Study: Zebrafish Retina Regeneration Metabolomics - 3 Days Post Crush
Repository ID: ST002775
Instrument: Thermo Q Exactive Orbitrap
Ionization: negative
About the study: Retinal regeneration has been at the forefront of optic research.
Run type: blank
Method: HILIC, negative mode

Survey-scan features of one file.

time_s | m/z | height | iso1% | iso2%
339 | 129.975 | 1.2e5 | - | -
339 | 171.027 | 8.3e4 | - | -
339 | 537.018 | 6.9e4 | - | -
339 | 166.012 | 6.7e4 | - | -
339 | 604.957 | 6.5e4 | - | -
339 | 155.032 | 6.3e4 | - | -
339 | 156.912 | 6.1e4 | - | -
339 | 417.323 | 6.0e4 | - | -
339 | 240.943 | 5.6e4 | - | -
339 | 619.021 | 4.5e4 | - | -
339 | 157.011 | 4.4e4 | - | -
339 | 183.064 | 3.4e4 | - | -
339 | 139.051 | 3.1e4 | - | -
339 | 175.124 | 3.1e4 | - | -
339 | 146.035 | 2.6e4 | - | -
339 | 136.015 | 2.5e4 | - | -
339 | 135.970 | 2.3e4 | - | -
339 | 87.716 | 2.1e4 | - | -
339 | 87.715 | 2.0e4 | - | -
340 | 141.034 | 1.1e5 | - | -
340 | 125.042 | 5.9e4 | - | -
340 | 110.024 | 5.8e4 | - | -
340 | 125.035 | 3.8e4 | - | -
340 | 627.020 | 3.3e4 | - | -
341 | 159.066 | 1.6e5 | - | -
341 | 141.005 | 7.6e4 | - | -
341 | 132.056 | 3.0e4 | - | -
341 | 97.028 | 1.7e4 | - | -
341 | 158.072 | 1.7e4 | - | -
342 | 358.947 | 1.1e5 | - | -
342 | 141.000 | 5.0e4 | - | -
342 | 141.036 | 4.0e4 | - | -
342 | 159.986 | 3.9e4 | - | -
342 | 105.045 | 2.6e4 | - | -
342 | 237.978 | 2.5e4 | - | -
342 | 162.086 | 2.4e4 | - | -
342 | 144.020 | 2.2e4 | - | -
343 | 121.943 | 1.8e5 | - | -
343 | 478.935 | 1.1e5 | - | -
343 | 418.914 | 1.0e5 | - | -
343 | 336.911 | 7.5e4 | - | -
343 | 124.001 | 5.9e4 | - | -
343 | 196.025 | 4.4e4 | - | -
343 | 171.986 | 3.4e4 | - | -
343 | 147.092 | 2.9e4 | - | -
343 | 535.907 | 2.2e4 | - | -
343 | 160.051 | 2.1e4 | - | -
344 | 237.953 | 1.6e5 | - | -
344 | 168.986 | 1.1e5 | - | -
344 | 157.970 | 6.6e4 | - | -
344 | 163.896 | 4.3e4 | - | -
344 | 165.894 | 4.0e4 | - | -
344 | 124.996 | 3.8e4 | - | -
344 | 135.019 | 2.7e4 | - | -
344 | 138.910 | 2.3e4 | - | -
344 | 80.011 | 2.2e4 | - | -
345 | 234.959 | 6.0e4 | - | -
345 | 202.906 | 3.7e4 | - | -
345 | 74.961 | 3.3e4 | - | -
345 | 223.927 | 2.8e4 | - | -
345 | 163.076 | 2.6e4 | - | -
345 | 179.071 | 2.0e4 | - | -
345 | 146.982 | 1.8e4 | - | -
346 | 99.925 | 1.2e5 | - | -
346 | 496.892 | 6.1e4 | - | -
346 | 194.111 | 3.6e4 | - | -
346 | 94.924 | 3.1e4 | - | -
346 | 475.855 | 2.3e4 | - | -
347 | 396.932 | 1.7e5 | 17 | -
347 | 320.840 | 4.4e4 | - | -
347 | 255.961 | 4.3e4 | - | -
347 | 156.920 | 4.1e4 | - | -
347 | 154.997 | 2.7e4 | - | -
347 | 300.022 | 2.3e4 | - | -
347 | 236.066 | 2.2e4 | - | -
348 | 238.950 | 2.5e4 | - | -
348 | 616.826 | 2.4e4 | - | -
349 | 453.904 | 5.1e4 | - | -
349 | 213.015 | 4.9e4 | - | -
349 | 132.953 | 3.0e4 | - | -
350 | 199.022 | 2.0e5 | - | -
350 | 99.008 | 1.9e5 | - | -
350 | 221.004 | 1.7e5 | - | -
350 | 139.001 | 1.4e5 | - | -
350 | 99.925 | 1.4e5 | - | -
350 | 126.019 | 2.2e4 | - | -
351 | 396.877 | 2.7e4 | - | -
351 | 314.874 | 2.4e4 | - | -
352 | 414.888 | 1.2e5 | - | -
352 | 352.930 | 5.4e4 | - | -
352 | 556.858 | 5.1e4 | - | -
352 | 211.930 | 3.6e4 | - | -
352 | 452.928 | 2.1e4 | - | -
353 | 167.033 | 1.1e5 | - | -
353 | 314.983 | 4.9e4 | - | -
353 | 534.822 | 4.7e4 | - | -
353 | 474.909 | 4.5e4 | - | -
353 | 194.910 | 3.8e4 | - | -
353 | 452.906 | 3.6e4 | - | -
353 | 288.996 | 2.6e4 | - | -
353 | 252.979 | 2.3e4 | - | -
354 | 242.873 | 2.8e4 | - | -
354 | 172.954 | 2.7e4 | - | -
356 | 256.962 | 1.4e5 | - | -
356 | 158.009 | 2.9e4 | - | -
357 | 99.925 | 1.3e5 | - | -
357 | 102.055 | 4.8e4 | - | -
357 | 294.180 | 3.3e4 | - | -
358 | 136.862 | 4.2e4 | - | -
358 | 92.927 | 3.4e4 | - | -
358 | 161.108 | 2.8e4 | - | -
358 | 247.171 | 2.5e4 | - | -
359 | 474.855 | 9.0e4 | - | -
359 | 134.864 | 7.8e4 | - | -
359 | 194.910 | 4.5e4 | - | -
359 | 172.961 | 3.3e4 | - | -
359 | 178.972 | 2.8e4 | - | -
359 | 139.051 | 2.4e4 | - | -
359 | 516.866 | 2.3e4 | - | -
360 | 165.019 | 1.5e5 | - | -
361 | 337.950 | 3.0e4 | - | -
362 | 423.113 | 1.6e5 | - | -
362 | 99.925 | 1.4e5 | - | -
362 | 457.052 | 1.4e5 | - | -
362 | 421.036 | 4.5e4 | - | -
362 | 415.111 | 4.3e4 | - | -
362 | 540.052 | 4.2e4 | - | -
362 | 423.034 | 3.8e4 | - | -
362 | 195.910 | 2.5e4 | - | -
363 | 387.116 | 9.7e4 | - | -
363 | 479.054 | 8.6e4 | - | -
363 | 565.138 | 5.4e4 | - | -
363 | 134.865 | 5.3e4 | - | -
363 | 173.004 | 3.8e4 | - | -
363 | 458.049 | 3.6e4 | - | -
363 | 120.019 | 3.2e4 | - | -
363 | 431.142 | 2.8e4 | - | -
363 | 225.062 | 2.2e4 | - | -
364 | 211.931 | 5.8e4 | - | -
364 | 654.811 | 4.9e4 | - | -
364 | 142.040 | 2.8e4 | - | -
364 | 162.086 | 2.5e4 | - | -
364 | 157.061 | 2.5e4 | - | -
364 | 269.213 | 2.4e4 | - | -
364 | 144.020 | 2.3e4 | - | -
364 | 394.905 | 2.3e4 | - | -
365 | 189.077 | 3.2e4 | - | -
365 | 126.019 | 2.8e4 | - | -
365 | 393.964 | 2.3e4 | - | -
366 | 270.004 | 7.1e4 | - | -
366 | 88.039 | 4.8e4 | - | -
366 | 264.161 | 3.4e4 | - | -
367 | 130.061 | 1.2e5 | - | -
367 | 212.065 | 9.7e4 | - | -
367 | 103.003 | 8.9e4 | - | -
367 | 132.954 | 5.1e4 | - | -
367 | 172.961 | 3.0e4 | - | -
367 | 335.939 | 2.4e4 | - | -
367 | 139.003 | 2.3e4 | - | -
368 | 201.906 | 1.3e5 | - | -
368 | 132.867 | 1.3e5 | - | -
368 | 119.946 | 1.2e5 | - | -
368 | 101.980 | 8.4e4 | - | -
368 | 136.015 | 2.5e4 | - | -
368 | 232.931 | 2.4e4 | - | -
369 | 119.036 | 3.4e4 | - | -
369 | 130.095 | 3.2e4 | - | -
369 | 209.004 | 2.5e4 | - | -
370 | 211.931 | 7.2e4 | - | -
370 | 172.961 | 3.6e4 | - | -
370 | 314.874 | 2.7e4 | - | -
370 | 251.149 | 2.7e4 | - | -
370 | 105.045 | 2.3e4 | - | -
371 | 316.925 | 4.5e4 | - | -
371 | 147.092 | 2.9e4 | - | -
371 | 252.885 | 2.6e4 | - | -
372 | 375.895 | 5.9e4 | - | -
372 | 372.899 | 3.4e4 | - | -
372 | 190.986 | 2.1e4 | - | -
373 | 116.941 | 3.8e4 | - | -
373 | 172.954 | 3.8e4 | - | -
373 | 171.027 | 3.2e4 | - | -
373 | 271.999 | 2.5e4 | - | -
374 | 210.088 | 5.1e4 | - | -
374 | 175.061 | 3.8e4 | - | -
374 | 311.957 | 3.6e4 | - | -
374 | 389.292 | 3.5e4 | - | -
374 | 300.022 | 3.2e4 | - | -
374 | 102.055 | 2.4e4 | - | -
375 | 394.906 | 4.7e4 | - | -
375 | 136.862 | 3.6e4 | - | -
375 | 452.928 | 3.2e4 | - | -
375 | 526.804 | 2.5e4 | - | -
375 | 514.837 | 2.4e4 | - | -
376 | 99.925 | 1.4e5 | - | -
376 | 121.943 | 4.5e4 | - | -
378 | 132.953 | 5.6e4 | - | -
378 | 186.158 | 2.6e4 | - | -
378 | 510.811 | 2.5e4 | - | -
379 | 130.087 | 2.6e4 | - | -
